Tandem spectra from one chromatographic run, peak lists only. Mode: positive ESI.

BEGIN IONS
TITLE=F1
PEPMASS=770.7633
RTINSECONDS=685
770.7709 100
753.7416 73
753.5840 3
735.6094 2
655.6452 2
641.6219 2
629.5402 7
569.6035 4
543.5268 1
543.5099 1
515.4825 1
490.5338 2
475.5252 4
473.5087 15
447.4917 1
377.4098 2
373.3817 1
369.3468 1
298.2758 3
277.2210 3
207.2139 2
184.0728 15
181.1956 1
165.1669 1
139.1506 2
137.1317 1
111.1164 3
97.1020 2
END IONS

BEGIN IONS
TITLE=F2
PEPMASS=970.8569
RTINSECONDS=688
967.7885 2
953.8898 25
699.6696 2
697.6332 7
673.6417 63
671.6301 100
671.5704 22
649.5920 6
603.5258 5
601.5163 15
577.5143 3
END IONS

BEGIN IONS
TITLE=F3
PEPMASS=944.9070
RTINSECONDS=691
927.8694 28
673.6481 12
671.6284 34
647.6310 100
645.6155 94
643.5895 2
623.5723 2
621.6155 2
603.5330 3
601.5162 20
575.4989 5
573.4769 1
369.3516 6
88.1135 2
END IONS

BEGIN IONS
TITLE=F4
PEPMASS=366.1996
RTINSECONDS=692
366.1977 27
349.1880 1
331.1432 2
324.2118 3
305.9400 3
283.1447 2
279.0930 100
223.1085 1
201.0460 17
102.1277 3
100.1110 2
88.1126 56
END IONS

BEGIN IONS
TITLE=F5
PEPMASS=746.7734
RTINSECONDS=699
746.7749 100
729.7979 3
729.7532 16
729.7297 8
711.7425 5
605.5348 2
605.5079 4
475.5251 6
464.5202 2
449.5081 5
447.4915 56
349.3893 3
300.2915 4
295.2597 2
281.2480 5
279.3015 4
263.2359 6
245.2239 4
195.2125 2
184.0733 33
153.1627 2
141.1644 2
139.1477 2
125.1335 5
111.1186 3
97.1041 4
85.1045 3
71.0886 3
END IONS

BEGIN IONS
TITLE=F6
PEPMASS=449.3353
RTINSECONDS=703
449.3369 100
414.3012 1
389.2213 1
389.0356 2
371.9698 1
366.2340 2
366.2064 2
364.2333 1
350.3404 2
344.9647 1
337.1633 1
199.0968 1
195.0519 1
102.1361 1
102.1275 1
89.1128 1
88.1134 4
59.0630 53
END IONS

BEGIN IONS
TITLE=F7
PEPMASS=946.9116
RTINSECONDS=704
946.9073 86
929.8857 11
675.6615 4
673.6446 43
649.6451 5
649.5862 1
647.6303 100
645.6199 6
619.5958 1
603.5322 8
577.5179 6
575.5014 1
369.3508 4
END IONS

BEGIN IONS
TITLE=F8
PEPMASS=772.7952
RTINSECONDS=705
772.7894 100
755.7628 99
755.5292 2
737.7773 2
643.6401 6
599.6531 3
585.6251 2
571.6176 4
545.5343 3
531.5201 2
517.5057 3
492.5487 8
475.5250 47
473.5009 3
433.4040 2
419.3931 2
405.3815 1
298.2710 4
279.3000 1
279.2332 6
209.2257 2
184.0734 18
167.1780 2
139.1467 1
125.1341 4
111.1181 3
97.1024 4
83.0867 1
END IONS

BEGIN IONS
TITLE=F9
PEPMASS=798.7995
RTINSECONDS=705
798.7881 100
796.2407 1
781.7760 26
780.5609 1
765.5130 1
739.4714 1
725.7156 2
725.6902 3
669.6271 1
571.5509 1
531.5049 1
529.4894 1
525.4732 1
503.5549 1
501.5285 1
499.5106 1
475.5249 5
447.4065 1
408.3135 1
391.2837 23
375.3874 1
305.2485 1
279.1551 1
261.1470 1
184.0721 5
167.0376 1
149.0230 4
97.1016 1
END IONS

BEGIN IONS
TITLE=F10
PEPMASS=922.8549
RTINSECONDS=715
922.8550 100
905.8953 1
905.7932 9
862.5803 1
837.6800 13
835.6140 1
778.6162 3
651.6068 4
649.6448 11
649.5916 36
649.5124 2
625.5171 4
623.5741 60
623.5040 3
621.6107 5
603.5453 1
601.5162 7
577.5229 6
575.5009 4
551.5023 2
537.4899 5
519.4784 3
515.4090 1
369.3511 20
367.3380 2
273.2550 1
201.1646 1
161.1351 2
END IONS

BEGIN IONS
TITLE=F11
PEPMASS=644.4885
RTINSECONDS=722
644.4907 100
627.5038 1
627.4564 2
609.3684 1
584.2184 1
559.2246 1
525.2194 1
465.9127 1
459.3066 1
459.2760 17
453.3478 1
415.2447 1
353.2191 1
327.2124 1
265.1686 3
221.1382 2
177.1120 3
133.0859 5
89.0617 2
88.1174 1
END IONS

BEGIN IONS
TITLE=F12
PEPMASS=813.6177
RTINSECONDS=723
813.6217 100
795.6727 1
628.5264 1
185.0755 3
184.0733 54
125.0007 1
END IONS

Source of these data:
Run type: pooled QC
Study: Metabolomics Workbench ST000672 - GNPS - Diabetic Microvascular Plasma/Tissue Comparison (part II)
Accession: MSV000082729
